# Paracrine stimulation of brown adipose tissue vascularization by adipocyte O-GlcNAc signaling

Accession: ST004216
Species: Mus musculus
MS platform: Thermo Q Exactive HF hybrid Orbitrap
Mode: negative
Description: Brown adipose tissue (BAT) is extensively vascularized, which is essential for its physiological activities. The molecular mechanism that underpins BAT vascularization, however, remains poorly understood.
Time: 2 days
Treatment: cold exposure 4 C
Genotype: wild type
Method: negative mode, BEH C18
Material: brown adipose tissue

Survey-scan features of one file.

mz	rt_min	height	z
75.0087	13.79	3.1e5	-
112.9857	13.79	7.4e4	-
145.0507	13.79	1.4e4	-
121.0296	13.80	1.1e5	-
124.0404	13.80	6.1e4	-
88.9880	13.83	1.1e5	-
130.0874	13.83	7.8e4	-
101.0244	13.84	9.8e4	-
121.0296	13.84	9.0e4	-
146.9614	13.84	6.1e4	-
124.0404	13.85	6.2e4	-
161.0457	13.86	8.3e4	-
87.0087	13.89	3.1e4	-
145.0507	13.89	1.7e4	-
88.9880	13.90	9.3e4	-
75.0087	13.90	2.8e5	-
165.0194	13.91	1.0e5	-
112.9857	13.91	7.7e4	1
75.0087	13.94	2.8e5	-
146.9614	13.94	6.8e4	-
179.0561	13.95	1.5e4	-
145.0507	13.96	1.6e4	-
146.9614	13.98	7.0e4	-
75.0087	13.99	2.7e5	-
161.0457	13.99	8.4e4	-
99.9258	13.99	2.8e4	-
88.9880	14.00	7.7e4	1
130.9923	14.01	8.1e4	-
112.9857	14.02	7.5e4	-
101.0244	14.03	9.7e4	-
208.9364	14.03	1.9e4	-
87.0087	14.03	3.1e4	-
146.9614	14.04	7.1e4	1
145.0507	14.05	1.4e4	-
124.0404	14.06	6.9e4	-
161.0457	14.07	8.5e4	-
130.0874	14.07	7.9e4	-
101.0244	14.08	9.3e4	-
88.9880	14.08	7.1e4	-
112.9857	14.09	7.1e4	-
88.9880	14.13	7.9e4	-
145.0507	14.16	1.3e4	-
146.9614	14.19	7.4e4	1
130.9923	14.20	7.4e4	-
145.0507	14.20	1.4e4	-
75.0087	14.21	2.7e5	-
99.9258	14.21	3.1e4	-
122.0248	14.23	1.0e5	-
101.0244	14.23	8.9e4	-
75.0087	14.24	3.0e5	-
88.9880	14.25	9.1e4	-
146.9614	14.26	7.4e4	-
126.9051	14.27	1.2e5	-
101.0244	14.28	8.7e4	-
112.9857	14.28	7.4e4	-
146.9614	14.30	7.3e4	-
179.0561	14.30	1.5e4	-
75.0087	14.32	2.9e5	-
130.9923	14.35	8.1e4	-
122.0248	14.38	1.1e5	-
96.9696	14.38	4.1e4	-
146.9614	14.39	7.7e4	1
112.9857	14.39	7.3e4	-
75.0087	14.42	3.4e5	-
88.9880	14.42	1.2e5	1
130.9923	14.44	7.8e4	-
124.0404	14.44	6.4e4	-
145.0507	14.44	1.6e4	-
112.9857	14.45	7.2e4	-
146.9614	14.48	7.3e4	-
179.0561	14.50	1.3e4	-
146.9614	14.52	7.4e4	1
161.0457	14.53	8.3e4	-
94.0298	14.53	1.9e4	-
145.0507	14.53	1.4e4	-
88.9880	14.54	9.6e4	-
126.9051	14.61	1.4e5	-
179.0561	14.63	1.4e4	-
75.0087	14.64	3.1e5	-
130.0874	14.64	7.8e4	-
88.9880	14.66	1.1e5	-
75.0087	14.67	3.2e5	-
146.9614	14.67	7.4e4	-
112.9857	14.71	7.4e4	1
122.0248	14.73	1.0e5	-
161.0457	14.73	8.5e4	-
124.0404	14.73	6.6e4	-
146.9614	14.76	7.4e4	-
130.0874	14.76	8.1e4	-
179.0561	14.76	1.4e4	-
146.9661	14.77	2.6e5	-
101.0244	14.78	9.4e4	-
75.0087	14.79	2.7e5	-
88.9880	14.81	1.0e5	-
75.0087	14.82	2.9e5	-
101.0244	14.82	9.4e4	-
145.0507	14.86	1.6e4	-
146.9614	14.87	7.2e4	-
75.0087	14.89	2.8e5	-
112.9857	14.92	7.3e4	1
75.0087	14.92	2.9e5	-
